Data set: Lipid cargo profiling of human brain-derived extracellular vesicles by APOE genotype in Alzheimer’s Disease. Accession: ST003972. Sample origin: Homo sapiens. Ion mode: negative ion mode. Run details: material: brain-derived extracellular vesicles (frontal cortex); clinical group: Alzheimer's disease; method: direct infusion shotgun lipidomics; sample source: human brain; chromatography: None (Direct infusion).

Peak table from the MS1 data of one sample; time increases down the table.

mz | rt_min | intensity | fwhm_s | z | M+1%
838.525 | 3.65 | 5.9e4 | 7 | - | -
568.440 | 3.65 | 7.5e4 | 4 | - | -
634.337 | 3.65 | 7.3e4 | 20 | - | -
631.508 | 3.65 | 6.8e4 | 7 | - | -
763.511 | 3.65 | 6.1e4 | 9 | - | -
878.668 | 3.66 | 7.8e4 | 13 | - | -
627.477 | 3.66 | 7.2e4 | 16 | - | -
655.564 | 3.66 | 6.8e4 | 8 | - | -
914.505 | 3.66 | 6.2e4 | 9 | - | -
570.466 | 3.66 | 6.1e4 | 4 | - | -
741.944 | 3.67 | 6.0e4 | 3 | - | -
846.623 | 3.67 | 6.0e4 | 5 | - | -
920.926 | 3.68 | 7.9e4 | 16 | - | -
827.565 | 3.68 | 7.0e4 | 4 | - | -
830.555 | 3.68 | 5.8e4 | 9 | - | -
886.509 | 3.68 | 5.3e4 | 6 | - | -
559.287 | 3.70 | 6.1e4 | 5 | - | -
788.583 | 3.71 | 7.1e4 | 6 | - | -
851.564 | 3.71 | 7.1e4 | 10 | - | -
781.523 | 3.71 | 5.0e4 | 3 | - | -
608.953 | 3.72 | 7.8e4 | 13 | - | -
674.368 | 3.72 | 7.7e4 | 10 | - | -
643.449 | 3.72 | 7.5e4 | 4 | - | -
889.581 | 3.72 | 7.0e4 | 5 | - | -
898.545 | 3.72 | 7.0e4 | 5 | - | -
984.828 | 3.72 | 6.1e4 | 3 | - | -
752.501 | 3.72 | 7.9e4 | 10 | - | -
758.935 | 3.72 | 7.2e4 | 6 | - | -
838.525 | 3.75 | 7.1e4 | 5 | - | -
627.532 | 3.75 | 6.5e4 | 14 | - | -
934.945 | 3.75 | 5.9e4 | 6 | - | -
976.931 | 3.77 | 6.3e4 | 4 | - | -
559.287 | 3.78 | 6.3e4 | 8 | - | -
880.611 | 3.78 | 6.0e4 | 12 | - | -
805.522 | 3.79 | 7.2e4 | 5 | - | -
745.523 | 3.79 | 6.5e4 | 7 | - | -
902.548 | 3.79 | 5.9e4 | 4 | - | -
756.519 | 3.80 | 7.3e4 | 26 | - | -
699.479 | 3.81 | 7.7e4 | 7 | - | -
608.321 | 3.81 | 6.0e4 | 5 | - | -
931.639 | 3.81 | 5.7e4 | 4 | - | -
914.505 | 3.82 | 6.9e4 | 9 | - | -
805.544 | 3.83 | 7.8e4 | 5 | - | -
881.502 | 3.83 | 6.5e4 | 13 | - | -
631.509 | 3.84 | 6.9e4 | 4 | - | -
888.852 | 3.84 | 6.0e4 | 4 | - | -
610.452 | 3.85 | 6.5e4 | 8 | - | -
841.537 | 3.85 | 6.1e4 | 5 | - | -
984.828 | 3.86 | 5.2e4 | 6 | - | -
939.838 | 3.86 | 5.0e4 | 3 | - | -
937.943 | 3.86 | 7.1e4 | 7 | - | -
658.573 | 3.86 | 7.0e4 | 9 | - | -
743.488 | 3.87 | 7.2e4 | 5 | - | -
617.948 | 3.87 | 6.2e4 | 3 | - | -
619.289 | 3.87 | 5.2e4 | 5 | - | -
745.523 | 3.91 | 5.6e4 | 4 | - | -
880.611 | 3.92 | 6.9e4 | 6 | - | -
627.477 | 3.92 | 6.7e4 | 4 | - | -
674.368 | 3.92 | 6.2e4 | 3 | - | -
736.406 | 3.92 | 5.9e4 | 5 | - | -
914.542 | 3.92 | 5.5e4 | 4 | - | -
856.500 | 3.93 | 6.8e4 | 8 | - | -
641.351 | 3.93 | 5.8e4 | 4 | - | -
783.538 | 3.93 | 5.1e4 | 2 | - | -
860.658 | 3.93 | 6.0e4 | 4 | - | -
819.520 | 3.94 | 6.8e4 | 3 | - | -
601.324 | 3.94 | 5.3e4 | 4 | - | -
